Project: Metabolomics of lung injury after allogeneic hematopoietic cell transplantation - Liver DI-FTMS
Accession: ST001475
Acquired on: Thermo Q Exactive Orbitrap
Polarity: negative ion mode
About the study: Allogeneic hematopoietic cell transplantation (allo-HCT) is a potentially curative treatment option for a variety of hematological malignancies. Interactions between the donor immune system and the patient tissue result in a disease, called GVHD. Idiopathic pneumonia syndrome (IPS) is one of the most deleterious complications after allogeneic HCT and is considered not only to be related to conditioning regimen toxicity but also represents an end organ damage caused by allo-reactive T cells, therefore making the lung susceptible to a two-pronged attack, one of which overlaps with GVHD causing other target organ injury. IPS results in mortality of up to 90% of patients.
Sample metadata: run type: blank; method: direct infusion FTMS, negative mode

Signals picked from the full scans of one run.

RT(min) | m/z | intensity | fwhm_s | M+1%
5.68 | 581.435 | 2.8e4 | 211 | -
5.68 | 1254.826 | 2.5e4 | 59 | -
5.68 | 1185.820 | 2.4e4 | 32 | -
5.77 | 568.441 | 3.2e4 | 157 | -
5.86 | 217.066 | 2.7e5 | 22 | -
5.86 | 198.840 | 1.2e5 | 238 | -
5.86 | 1536.706 | 3.0e4 | 38 | -
5.86 | 527.448 | 3.0e4 | 65 | -
5.86 | 792.939 | 2.7e4 | 43 | -
5.95 | 1358.908 | 3.0e4 | 167 | -
5.95 | 1334.919 | 2.9e4 | 184 | -
5.95 | 1242.820 | 2.5e4 | 38 | -
5.95 | 1494.158 | 2.4e4 | 38 | -
6.04 | 565.440 | 3.2e5 | 211 | 37
6.13 | 288.979 | 3.2e4 | 194 | -
6.22 | 804.575 | 2.7e4 | 119 | -
6.22 | 1400.912 | 2.7e4 | 54 | -
6.30 | 217.066 | 2.7e5 | 32 | -
6.30 | 790.587 | 2.5e4 | 38 | -
6.30 | 1080.905 | 2.2e4 | 38 | -
6.39 | 567.437 | 8.6e4 | 211 | -
6.48 | 1468.899 | 2.6e4 | 59 | -
6.48 | 1054.924 | 2.5e4 | 81 | -
6.48 | 1190.818 | 2.3e4 | 38 | -
6.57 | 1454.814 | 2.6e4 | 54 | -
6.57 | 1568.893 | 2.5e4 | 54 | -
6.75 | 1120.916 | 3.6e4 | 211 | -
6.75 | 1258.907 | 3.6e4 | 205 | -
6.75 | 792.939 | 2.9e4 | 27 | -
6.75 | 1200.924 | 2.8e4 | 81 | -
6.84 | 217.066 | 2.7e5 | 32 | -
6.84 | 986.920 | 2.2e4 | 59 | -
6.93 | 202.080 | 3.0e4 | 65 | -
7.12 | 1218.850 | 2.5e4 | 43 | -
7.12 | 1434.913 | 2.4e4 | 49 | -
7.12 | 572.170 | 2.4e4 | 49 | -
7.57 | 790.587 | 3.0e4 | 49 | -
7.57 | 1292.809 | 2.4e4 | 54 | -
7.75 | 823.554 | 3.6e4 | 151 | -
7.75 | 1335.726 | 2.4e4 | 27 | -
7.84 | 202.079 | 7.7e6 | 189 | 14
7.84 | 217.066 | 2.9e5 | 76 | -
7.84 | 1158.929 | 9.7e4 | 319 | -
7.84 | 1136.927 | 8.1e4 | 308 | -
7.84 | 582.948 | 8.0e4 | 319 | -
7.84 | 1236.921 | 6.7e4 | 314 | -
7.84 | 1124.927 | 6.4e4 | 146 | -
7.84 | 1102.925 | 6.4e4 | 308 | -
7.84 | 1402.907 | 5.1e4 | 308 | -
7.84 | 748.933 | 4.7e4 | 286 | -
7.84 | 958.942 | 4.0e4 | 167 | -
7.84 | 1192.931 | 3.8e4 | 113 | -
7.84 | 268.778 | 3.7e4 | 157 | -
7.84 | 1290.913 | 3.4e4 | 130 | -
7.84 | 1190.818 | 3.2e4 | 32 | -
7.84 | 498.965 | 3.1e4 | 32 | -
7.84 | 509.378 | 3.0e4 | 76 | -
7.84 | 1484.829 | 2.5e4 | 59 | -
7.93 | 203.080 | 1.6e5 | 313 | -
7.93 | 416.962 | 1.3e5 | 319 | -
7.93 | 216.080 | 1.2e5 | 319 | -
7.93 | 1058.936 | 9.5e4 | 308 | -
7.93 | 1224.921 | 6.9e4 | 184 | -
7.93 | 1324.915 | 6.5e4 | 76 | -
7.93 | 992.944 | 6.5e4 | 308 | -
7.93 | 1092.937 | 6.1e4 | 308 | -
7.93 | 1377.736 | 4.7e4 | 238 | -
7.93 | 1444.701 | 3.9e4 | 108 | -
7.93 | 250.145 | 3.6e4 | 130 | -
7.93 | 892.950 | 3.6e4 | 65 | -
7.93 | 1390.907 | 3.4e4 | 130 | -
7.93 | 1424.908 | 3.3e4 | 76 | -
7.93 | 1287.708 | 3.3e4 | 103 | -
7.93 | 1024.934 | 3.1e4 | 54 | -
7.93 | 1535.714 | 3.1e4 | 92 | -
7.93 | 527.448 | 2.4e4 | 27 | -
8.02 | 233.155 | 2.0e5 | 308 | -
8.02 | 1468.899 | 2.9e4 | 76 | -
8.11 | 201.071 | 7.0e4 | 313 | -
8.11 | 1368.905 | 3.5e4 | 59 | -
8.11 | 1086.914 | 3.4e4 | 194 | -
8.11 | 1234.926 | 3.2e4 | 227 | -
8.11 | 1568.892 | 2.9e4 | 54 | -
8.11 | 1542.683 | 2.7e4 | 76 | -
8.11 | 266.781 | 2.6e4 | 103 | -
8.11 | 1200.924 | 2.6e4 | 49 | -
8.20 | 754.943 | 8.7e4 | 22 | -
8.20 | 1036.934 | 8.6e4 | 314 | -
8.20 | 760.950 | 7.8e4 | 16 | -
8.20 | 820.935 | 7.8e4 | 65 | -
8.20 | 654.949 | 7.8e4 | 43 | -
8.20 | 970.942 | 7.5e4 | 308 | -
8.20 | 826.942 | 7.1e4 | 27 | -
8.20 | 720.941 | 6.9e4 | 22 | -
8.20 | 1202.919 | 6.8e4 | 313 | -
8.20 | 660.956 | 6.4e4 | 27 | -
8.20 | 892.934 | 6.0e4 | 32 | -
8.20 | 920.929 | 6.0e4 | 216 | -
8.20 | 1302.913 | 6.0e4 | 308 | -
8.20 | 726.948 | 5.8e4 | 22 | -
8.20 | 1070.936 | 5.6e4 | 314 | -
8.20 | 926.936 | 5.2e4 | 59 | -
8.20 | 854.937 | 5.1e4 | 211 | -
8.20 | 992.927 | 5.1e4 | 248 | -
8.20 | 1020.922 | 5.1e4 | 211 | -
8.20 | 968.946 | 4.3e4 | 227 | -
8.20 | 768.959 | 4.3e4 | 200 | -
8.20 | 1034.938 | 4.2e4 | 243 | -
8.20 | 1134.932 | 4.2e4 | 248 | -
8.20 | 868.953 | 3.9e4 | 140 | -
8.20 | 1192.915 | 3.7e4 | 92 | -
8.20 | 1058.919 | 3.7e4 | 211 | -
8.20 | 853.848 | 3.7e4 | 49 | -
8.20 | 958.925 | 3.5e4 | 135 | -
8.20 | 1158.913 | 3.3e4 | 211 | -
8.20 | 1002.932 | 3.3e4 | 221 | -
8.20 | 934.944 | 3.3e4 | 211 | -
8.29 | 255.233 | 4.4e5 | 22 | -
8.29 | 283.265 | 2.8e5 | 22 | -
8.38 | 1304.808 | 6.4e6 | 314 | 23
8.38 | 1204.814 | 5.7e6 | 314 | 22
8.38 | 1370.800 | 5.1e6 | 314 | 24
8.38 | 1270.806 | 4.2e6 | 314 | 21
8.38 | 1436.792 | 2.3e6 | 314 | 26
8.38 | 1104.820 | 2.2e6 | 314 | 20
8.38 | 1170.812 | 1.5e6 | 314 | 18
8.38 | 1336.798 | 1.5e6 | 314 | 23
8.38 | 1537.789 | 6.5e5 | 308 | -
8.38 | 1072.830 | 6.1e5 | 308 | 20
8.38 | 1502.784 | 6.1e5 | 308 | 31
8.38 | 1236.804 | 5.0e5 | 314 | 19
8.38 | 1307.808 | 4.5e5 | 314 | -
8.38 | 1386.699 | 3.9e5 | 314 | -
8.38 | 1473.794 | 3.5e5 | 308 | 16
8.38 | 1402.790 | 3.1e5 | 308 | -
8.38 | 1552.685 | 2.7e5 | 308 | -
8.38 | 1039.832 | 2.6e5 | 314 | -
8.38 | 1141.823 | 2.3e5 | 314 | -
8.38 | 1452.691 | 2.2e5 | 308 | -
8.38 | 1542.719 | 2.2e5 | 308 | 33
8.38 | 1324.814 | 2.1e5 | 308 | 21
8.38 | 1539.786 | 1.9e5 | 319 | -
8.38 | 1476.727 | 1.9e5 | 308 | 27
8.38 | 1424.808 | 1.7e5 | 308 | 24
8.38 | 1442.725 | 1.7e5 | 308 | -
8.38 | 1390.806 | 1.6e5 | 308 | -
8.38 | 1576.721 | 1.5e5 | 308 | 29
8.38 | 1490.800 | 1.5e5 | 308 | 26
8.38 | 1376.733 | 1.4e5 | 308 | -
8.38 | 152.312 | 1.4e5 | 308 | -
8.38 | 1258.823 | 1.3e5 | 314 | 24
8.38 | 1158.828 | 1.2e5 | 119 | -
8.38 | 1174.821 | 1.2e5 | 308 | -
8.38 | 1590.794 | 1.1e5 | 308 | 34
8.38 | 1088.729 | 1.0e5 | 308 | -
8.38 | 938.835 | 9.3e4 | 92 | -
8.38 | 1508.717 | 9.1e4 | 108 | -
8.38 | 1342.731 | 9.1e4 | 119 | -
8.38 | 1524.802 | 9.1e4 | 308 | 33
8.38 | 1302.796 | 8.9e4 | 314 | -
8.38 | 1276.739 | 8.4e4 | 108 | -
8.38 | 1070.818 | 8.4e4 | 314 | -
8.38 | 1234.729 | 8.2e4 | 314 | -
8.38 | 1358.816 | 8.0e4 | 308 | -
8.38 | 1554.681 | 8.0e4 | 308 | -
8.38 | 1456.798 | 7.6e4 | 308 | -
8.38 | 1410.699 | 7.1e4 | 308 | -
8.38 | 1310.705 | 6.7e4 | 308 | -
8.38 | 1510.693 | 6.4e4 | 124 | -
8.38 | 1468.782 | 6.1e4 | 302 | -
8.38 | 1476.691 | 6.0e4 | 308 | -
8.38 | 1576.685 | 5.5e4 | 302 | -
8.38 | 1376.697 | 5.4e4 | 297 | -
8.38 | 1444.722 | 5.4e4 | 70 | -
8.38 | 159.644 | 5.4e4 | 308 | -
8.38 | 1140.829 | 5.4e4 | 97 | -
8.38 | 1244.713 | 5.4e4 | 81 | -
8.38 | 1310.741 | 4.8e4 | 108 | -
8.38 | 1256.712 | 4.7e4 | 308 | -
8.38 | 1378.730 | 4.7e4 | 308 | -
8.38 | 872.843 | 4.6e4 | 308 | -
8.38 | 1006.824 | 4.6e4 | 103 | -
8.38 | 1392.803 | 4.6e4 | 302 | -
8.38 | 1510.728 | 4.3e4 | 22 | -
8.38 | 1296.822 | 4.0e4 | 108 | -
8.38 | 1536.706 | 3.8e4 | 119 | -
8.38 | 1058.835 | 3.8e4 | 54 | -
8.38 | 1476.784 | 3.8e4 | 119 | -
8.38 | 1508.799 | 3.8e4 | 178 | -
8.38 | 1458.810 | 3.5e4 | 65 | -
8.38 | 1318.843 | 3.4e4 | 113 | -
8.38 | 152.534 | 3.3e4 | 22 | -
8.38 | 1218.850 | 3.1e4 | 32 | -
8.38 | 1589.686 | 3.0e4 | 119 | -
8.38 | 1418.838 | 3.0e4 | 38 | -
8.38 | 1423.701 | 2.7e4 | 22 | -
8.38 | 1335.726 | 2.3e4 | 22 | -
8.47 | 972.837 | 4.8e5 | 314 | 17
8.47 | 1224.821 | 1.5e5 | 314 | 24
8.47 | 1421.704 | 8.0e4 | 308 | -
